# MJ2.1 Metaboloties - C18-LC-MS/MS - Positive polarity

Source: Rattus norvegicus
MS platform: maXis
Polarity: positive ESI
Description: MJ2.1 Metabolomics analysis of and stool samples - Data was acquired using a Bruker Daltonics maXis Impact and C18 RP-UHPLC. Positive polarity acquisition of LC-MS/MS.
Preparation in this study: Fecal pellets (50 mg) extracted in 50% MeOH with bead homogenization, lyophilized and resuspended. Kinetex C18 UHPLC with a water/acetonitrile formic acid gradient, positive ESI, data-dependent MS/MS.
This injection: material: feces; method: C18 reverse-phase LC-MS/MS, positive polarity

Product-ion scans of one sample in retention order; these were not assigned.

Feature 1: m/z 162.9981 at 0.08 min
[139.982] 10000; [84.960] 5190; [116.966] 4653; [140.030] 1658; [102.970] 1517;
[80.945] 1141; [120.981] 728; [140.982] 479; [105.034] 403; [138.986] 382;
[55.935] 365; [90.948] 344; [134.013] 340; [143.997] 331; [98.956] 314;
[117.980] 268; [135.008] 256

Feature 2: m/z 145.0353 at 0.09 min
[84.960] 10000; [122.019] 7271; [102.970] 2937; [120.981] 1787; [121.966] 606;
[97.008] 549; [56.965] 422; [134.013] 260

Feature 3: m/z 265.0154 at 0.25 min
[218.984] 10000; [122.071] 9360; [144.048] 2500; [98.975] 2076; [158.997] 2039;
[177.007] 1411; [162.992] 1335; [190.989] 1135; [219.985] 1077; [116.986] 1049;
[200.973] 935; [144.981] 920; [242.000] 644; [84.960] 424; [205.002] 397;
[134.997] 382; [81.045] 337; [112.896] 322; [82.945] 245

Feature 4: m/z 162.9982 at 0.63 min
[139.982] 10000; [84.960] 5029; [116.966] 4775; [140.030] 2502; [102.970] 1505;
[80.945] 1124; [120.981] 735; [140.982] 537; [105.034] 536; [98.955] 476;
[55.935] 338; [134.013] 274

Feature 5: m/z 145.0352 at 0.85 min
[84.960] 10000; [122.019] 7471; [102.970] 2908; [120.981] 1521; [97.008] 567;
[56.965] 527; [121.966] 426; [85.963] 294; [118.065] 244; [134.012] 208

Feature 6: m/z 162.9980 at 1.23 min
[139.982] 10000; [84.960] 4790; [116.966] 4734; [140.030] 1870; [102.970] 1378;
[80.945] 1283; [120.981] 671; [98.955] 602; [105.034] 536; [143.997] 474;
[140.982] 441; [134.012] 376; [138.986] 330; [75.027] 274; [117.966] 255;
[138.034] 244

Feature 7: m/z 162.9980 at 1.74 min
[139.982] 10000; [116.966] 4221; [84.960] 4016; [140.030] 1733; [80.945] 1115;
[102.970] 1050; [120.981] 751; [105.034] 595; [140.982] 495; [98.955] 409;
[138.986] 370; [143.997] 278; [134.013] 244; [115.970] 211

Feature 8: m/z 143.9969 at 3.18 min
[84.960] 10000; [79.018] 7295; [88.023] 5801; [122.019] 3923; [102.970] 2756;
[120.981] 1624; [56.965] 1305; [70.013] 1021; [120.024] 727; [121.966] 558;
[97.008] 479; [97.028] 373; [134.013] 339; [116.002] 216

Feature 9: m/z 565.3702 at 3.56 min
[565.375] 10000; [86.097] 692; [84.081] 587; [379.246] 483; [143.118] 464;
[300.251] 450; [221.159] 406; [70.065] 393; [546.372] 384; [82.896] 378;
[227.837] 378; [95.049] 358

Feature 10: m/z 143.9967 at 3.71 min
[84.960] 10000; [79.018] 9941; [88.023] 7212; [122.019] 3962; [102.970] 2717;
[56.965] 1724; [120.981] 1611; [121.966] 1074; [70.013] 865; [120.024] 682;
[134.012] 471; [97.028] 462; [97.008] 452; [116.002] 300; [143.997] 220;
[80.016] 218; [138.992] 216; [60.958] 210; [90.020] 203

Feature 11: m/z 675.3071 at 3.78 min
[343.166] 10000; [468.250] 3696; [359.161] 2281; [344.173] 1197; [180.102] 755;
[194.190] 707; [484.245] 662; [593.331] 638; [405.386] 622; [126.092] 590;
[240.970] 590; [160.813] 493

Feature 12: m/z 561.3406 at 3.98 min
[561.341] 10000; [140.068] 8071; [543.327] 439; [513.848] 284; [222.741] 281;
[98.070] 259; [74.097] 249

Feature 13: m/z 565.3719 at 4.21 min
[565.375] 10000; [547.353] 549; [140.068] 548; [231.770] 414; [74.942] 375;
[84.926] 348

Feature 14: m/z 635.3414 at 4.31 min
[331.163] 10000; [202.084] 3535; [327.167] 1814; [206.079] 1530; [148.074] 1492;
[204.064] 1086; [332.166] 688; [635.341] 667; [140.068] 544; [203.088] 211

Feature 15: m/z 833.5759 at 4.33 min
[371.258] 10000; [353.248] 7500; [389.266] 2300; [335.237] 1921; [355.266] 1307;
[372.260] 1169; [407.283] 565; [343.262] 555; [159.117] 447; [157.102] 421;
[173.133] 391; [161.133] 381; [294.193] 378; [181.122] 355; [112.014] 314;
[115.883] 291

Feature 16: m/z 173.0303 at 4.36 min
[150.014] 10000; [122.019] 6362; [132.004] 1611; [148.977] 1257; [99.003] 1189;
[149.941] 898; [130.967] 752; [125.962] 545; [173.030] 438; [107.950] 214

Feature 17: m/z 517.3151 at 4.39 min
[517.312] 10000; [499.301] 458; [121.101] 357; [404.044] 303; [398.269] 296;
[95.086] 286; [107.086] 276; [119.086] 272; [159.117] 269; [104.934] 262;
[129.846] 257; [104.970] 236; [127.950] 225; [81.071] 220; [73.032] 202

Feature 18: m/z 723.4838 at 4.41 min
[315.121] 10000; [355.264] 1877; [431.277] 1487; [373.273] 659; [316.124] 629;
[125.850] 462; [364.947] 395; [129.165] 365; [223.110] 363; [126.911] 351

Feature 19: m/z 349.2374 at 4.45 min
[135.117] 10000; [147.117] 9492; [173.117] 9287; [255.211] 9146; [109.102] 7056;
[121.101] 6899; [301.215] 6362; [349.233] 5664; [159.117] 5176; [331.228] 5146;
[173.133] 4795; [119.086] 4133; [155.107] 3997; [161.133] 3752; [285.185] 3650;
[133.101] 3638; [107.086] 3545; [145.101] 3545; [95.086] 3496; [331.189] 3220;
[171.117] 2900; [271.206] 2810

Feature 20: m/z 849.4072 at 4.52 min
[432.144] 10000; [328.082] 3413; [724.319] 1998; [849.402] 1597; [599.236] 1497;
[83.086] 822; [433.147] 815; [386.137] 510; [150.091] 478; [221.131] 478;
[388.211] 439; [185.877] 423; [522.199] 395; [89.940] 379; [55.055] 373;
[97.942] 339; [60.080] 278

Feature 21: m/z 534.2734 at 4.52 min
[465.252] 10000; [447.242] 6328; [429.231] 2391; [362.233] 2020; [411.220] 1469;
[466.255] 1410; [448.245] 831; [344.223] 513; [483.265] 390; [488.268] 330;
[430.233] 326

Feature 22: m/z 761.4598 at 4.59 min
[353.173] 10000; [355.188] 4573; [431.277] 3970; [337.177] 1725; [429.261] 1335;
[354.177] 848; [430.264] 472; [432.281] 389; [356.191] 373

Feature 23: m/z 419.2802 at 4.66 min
[401.270] 10000; [383.260] 9429; [419.283] 7886; [95.086] 3655; [107.086] 3545;
[133.101] 3313; [365.248] 3311; [337.215] 3210; [121.101] 2969; [145.101] 2952;
[171.116] 2698; [109.101] 1599; [355.264] 1566; [159.117] 1467; [93.070] 1432;
[383.228] 1378; [119.086] 1340; [147.117] 1318; [197.132] 1270; [173.133] 1242;
[81.070] 1237; [161.133] 1163

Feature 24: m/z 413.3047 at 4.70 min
[413.309] 10000; [109.101] 8032; [69.070] 5088; [95.086] 4622; [355.261] 4463;
[81.070] 3716; [107.085] 3494; [201.127] 3225; [159.117] 3093; [395.294] 2998;
[93.070] 2683; [145.101] 2593; [161.133] 2576; [121.101] 2505; [133.101] 2289;
[135.117] 2266; [105.070] 2174; [67.055] 1941; [199.149] 1938; [131.085] 1300;
[213.164] 1299; [171.116] 1237

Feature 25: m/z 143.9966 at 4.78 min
[79.018] 10000; [88.023] 7222; [84.960] 3884; [121.966] 3547; [122.019] 1807;
[56.965] 1279; [70.013] 1115; [102.970] 1102; [120.981] 560; [62.929] 551;
[97.028] 453; [120.024] 241; [103.956] 232; [97.008] 203

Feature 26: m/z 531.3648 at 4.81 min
[531.372] 10000; [463.236] 848; [519.248] 282; [412.444] 273; [481.247] 259;
[509.249] 247; [264.119] 245; [141.895] 210; [133.101] 206; [59.024] 169

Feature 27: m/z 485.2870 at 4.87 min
[485.281] 10000; [107.086] 1166; [147.117] 1013; [413.307] 920; [95.086] 895;
[431.316] 820; [69.070] 751; [105.070] 737; [363.993] 735; [208.209] 698;
[93.069] 697; [97.102] 694; [146.109] 634; [201.203] 623; [135.117] 608;
[159.117] 598; [81.070] 597; [111.881] 544

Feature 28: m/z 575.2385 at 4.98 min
[450.155] 10000; [330.097] 6416; [575.239] 1677; [451.158] 1089; [312.086] 1038;
[270.075] 410; [331.100] 390; [126.091] 370; [83.086] 354; [55.055] 349;
[202.086] 327; [166.086] 273; [304.118] 263; [148.076] 236; [174.091] 219

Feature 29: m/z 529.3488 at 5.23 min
[140.068] 10000; [529.354] 4731; [411.198] 2366; [447.219] 2344; [429.208] 2053;
[488.231] 1182; [465.215] 1031; [511.339] 828; [483.228] 542; [403.214] 257

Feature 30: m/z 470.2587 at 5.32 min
[447.242] 10000; [399.290] 2915; [429.232] 2585; [291.195] 1681; [381.279] 956;
[448.246] 916; [411.195] 840; [153.091] 817; [109.101] 566; [371.296] 506;
[417.300] 486; [357.280] 478; [93.070] 392; [465.251] 379; [123.117] 355;
[107.086] 348; [135.080] 342; [95.086] 328; [430.236] 328; [83.086] 217;
[81.070] 205; [265.216] 203

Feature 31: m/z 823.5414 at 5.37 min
[413.236] 10000; [431.247] 8599; [449.258] 7168; [467.267] 1965; [823.532] 1890;
[395.228] 1877; [435.249] 1560; [447.243] 1487; [432.247] 1465; [414.239] 787;
[448.243] 668; [430.238] 472; [466.252] 472; [465.254] 438; [450.259] 395;
[334.244] 393; [441.711] 382; [436.247] 367; [206.786] 335; [129.919] 310;
[82.985] 307; [83.076] 294

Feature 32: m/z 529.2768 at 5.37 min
[140.068] 10000; [429.209] 4961; [411.198] 3987; [447.218] 2659; [488.241] 681;
[412.201] 645; [430.212] 627; [470.233] 580; [446.212] 561; [409.184] 512;
[452.219] 331; [74.097] 301; [448.218] 250; [255.211] 244

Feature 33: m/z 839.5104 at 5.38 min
[411.198] 10000; [429.209] 4844; [446.208] 2549; [409.181] 2142; [412.201] 1910;
[445.202] 1650; [447.212] 1542; [443.188] 594; [410.188] 592; [407.169] 451;
[428.200] 420; [430.214] 383; [611.711] 349; [207.103] 333; [465.929] 311;
[617.410] 311; [363.179] 304; [413.805] 300; [118.123] 293; [112.879] 250

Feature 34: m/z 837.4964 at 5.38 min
[445.204] 10000; [411.198] 4846; [463.214] 3228; [446.208] 2617; [837.499] 2209;
[409.183] 1934; [355.172] 1888; [371.166] 1733; [427.195] 1600; [447.212] 1223;
[429.206] 634; [819.479] 582; [407.165] 496; [373.182] 453; [385.146] 441;
[415.192] 436; [387.159] 425; [464.218] 379; [359.131] 378; [682.213] 331;
[243.192] 321; [356.178] 306

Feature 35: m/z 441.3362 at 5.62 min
[441.340] 10000; [149.096] 7300; [109.101] 3765; [423.325] 3547; [107.086] 3540;
[147.117] 3508; [81.070] 1838; [159.117] 1763; [255.209] 1614; [241.195] 1569;
[145.101] 1466; [135.117] 1290; [121.101] 1279; [95.086] 1227; [129.092] 1199;
[133.101] 1152; [165.091] 1066; [161.133] 1066; [119.085] 1035; [253.197] 971;
[93.070] 904; [123.117] 868

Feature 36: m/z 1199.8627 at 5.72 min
[415.282] 10000; [413.266] 1453; [416.286] 1168; [414.269] 1035; [433.294] 368

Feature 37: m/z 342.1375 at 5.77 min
[319.122] 10000; [337.132] 1287; [163.075] 1255; [189.043] 1017; [95.086] 696;
[105.033] 665; [320.122] 640; [133.913] 610; [59.965] 537

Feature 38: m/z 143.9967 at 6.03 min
[79.018] 10000; [88.023] 7295; [121.966] 2515; [84.960] 1735; [56.965] 1398;
[70.013] 1227; [122.019] 543; [102.970] 490; [97.028] 418; [62.929] 353;
[120.981] 309

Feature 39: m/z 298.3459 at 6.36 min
[298.346] 10000; [253.193] 1154; [95.085] 788; [97.101] 661; [145.101] 587;
[81.070] 578; [109.101] 501; [263.817] 433; [50.068] 334; [50.899] 306

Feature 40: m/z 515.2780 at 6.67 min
[469.246] 10000; [415.212] 9497; [433.218] 8813; [451.235] 3640; [203.022] 2927;
[359.189] 2820; [357.172] 2732; [413.199] 2422; [416.218] 1420; [140.068] 1417;
[339.161] 1229; [434.224] 1040; [432.228] 883; [185.010] 853; [474.247] 845;
[411.184] 789; [104.130] 558; [80.063] 528; [57.070] 492; [61.092] 461

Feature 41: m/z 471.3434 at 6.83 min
[471.346] 10000; [321.275] 492; [165.091] 430; [345.238] 415; [407.173] 338;
[95.086] 274; [241.175] 238; [387.338] 235

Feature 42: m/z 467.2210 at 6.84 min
[403.179] 10000; [393.195] 9360; [357.174] 5132; [385.169] 3870; [375.184] 3074;
[394.199] 1242; [404.182] 1097; [151.076] 1006; [339.163] 989; [411.207] 480;
[421.191] 479; [341.180] 476; [84.960] 425; [413.339] 339; [376.184] 335;
[224.091] 296; [67.058] 246; [74.077] 240; [350.328] 238; [107.873] 227

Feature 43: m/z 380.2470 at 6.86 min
[339.221] 10000; [357.231] 5781; [321.210] 3352; [89.060] 818; [195.123] 511;
[133.086] 456; [57.070] 394; [110.849] 356; [168.047] 347; [184.977] 346;
[95.085] 341; [179.999] 335; [53.908] 292

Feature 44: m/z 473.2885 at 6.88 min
[187.112] 10000; [165.091] 1643; [315.195] 1587; [269.189] 559; [313.205] 405;
[95.085] 394; [121.101] 375; [464.124] 353; [102.116] 351; [186.082] 346;
[64.006] 312

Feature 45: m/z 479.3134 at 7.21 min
[479.310] 10000; [165.091] 2441; [327.192] 1013; [330.080] 711; [125.144] 538

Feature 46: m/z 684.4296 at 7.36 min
[395.211] 10000; [359.191] 5317; [377.201] 4670; [661.417] 2717; [643.404] 972;
[551.596] 658; [579.246] 656; [481.526] 636; [293.966] 634; [217.925] 620;
[188.111] 607; [208.144] 603; [62.017] 565; [155.960] 543; [52.897] 492

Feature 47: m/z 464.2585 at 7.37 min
[395.210] 10000; [418.226] 3574; [377.200] 2296; [400.216] 2076; [396.214] 497;
[391.185] 446; [225.043] 442; [458.826] 394; [299.061] 392; [341.176] 380;
[300.061] 355; [234.756] 330; [70.058] 327; [57.045] 286

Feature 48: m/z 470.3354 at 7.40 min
[470.336] 10000; [321.276] 3875; [369.276] 464; [370.279] 289; [202.978] 218;
[93.909] 197; [212.927] 195; [73.972] 192; [53.001] 182

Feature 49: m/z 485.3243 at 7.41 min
[485.321] 10000; [321.277] 2598; [187.036] 1613; [109.061] 360

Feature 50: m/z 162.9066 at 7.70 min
[105.033] 10000; [113.964] 1966; [123.079] 1900; [122.072] 1740; [140.029] 1534;
[116.972] 1499; [121.957] 1420; [84.960] 1312; [85.906] 1047; [50.036] 837

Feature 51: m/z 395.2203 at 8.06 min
[331.178] 10000; [174.990] 7720; [189.006] 7041; [349.189] 6040; [177.006] 5503;
[173.011] 5024; [116.972] 3931; [158.995] 3347; [145.016] 3257; [313.167] 3110;
[203.021] 2493; [116.985] 2421; [191.021] 2020; [199.027] 1897; [185.011] 1794;
[143.000] 1192; [367.199] 1158; [115.964] 1111; [181.052] 1106; [195.068] 1020;
[131.000] 928; [213.042] 911

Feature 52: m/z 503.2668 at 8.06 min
[503.267] 10000; [351.184] 2878; [227.059] 2507; [217.037] 2388; [277.072] 2355;
[213.042] 2273; [231.053] 1188; [353.199] 1113; [295.119] 1061; [281.106] 867;
[189.005] 826; [199.026] 818; [415.940] 711; [241.073] 706; [209.084] 701;
[349.170] 667; [167.036] 599; [269.001] 558; [114.020] 519; [70.917] 500

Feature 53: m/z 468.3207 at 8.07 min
[468.321] 10000; [319.260] 1465; [172.050] 722; [213.089] 324; [173.057] 114;
[76.890] 66; [62.040] 66; [55.986] 59

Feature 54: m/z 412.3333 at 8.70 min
[177.127] 10000; [412.334] 1434; [164.120] 759; [365.429] 721; [215.008] 616;
[154.981] 600; [50.027] 443

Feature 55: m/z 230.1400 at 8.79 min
[230.141] 10000; [121.973] 5811; [165.963] 4106; [148.087] 2517; [184.889] 2457;
[118.949] 2158; [120.965] 898; [136.960] 801; [226.826] 605; [119.957] 578;
[68.930] 508; [104.933] 491

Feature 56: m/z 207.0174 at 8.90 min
[115.964] 10000; [133.975] 4258; [184.001] 1765; [165.114] 1147; [165.991] 925;
[156.991] 685; [148.086] 619; [116.972] 519; [124.087] 446; [166.098] 438;
[84.960] 361
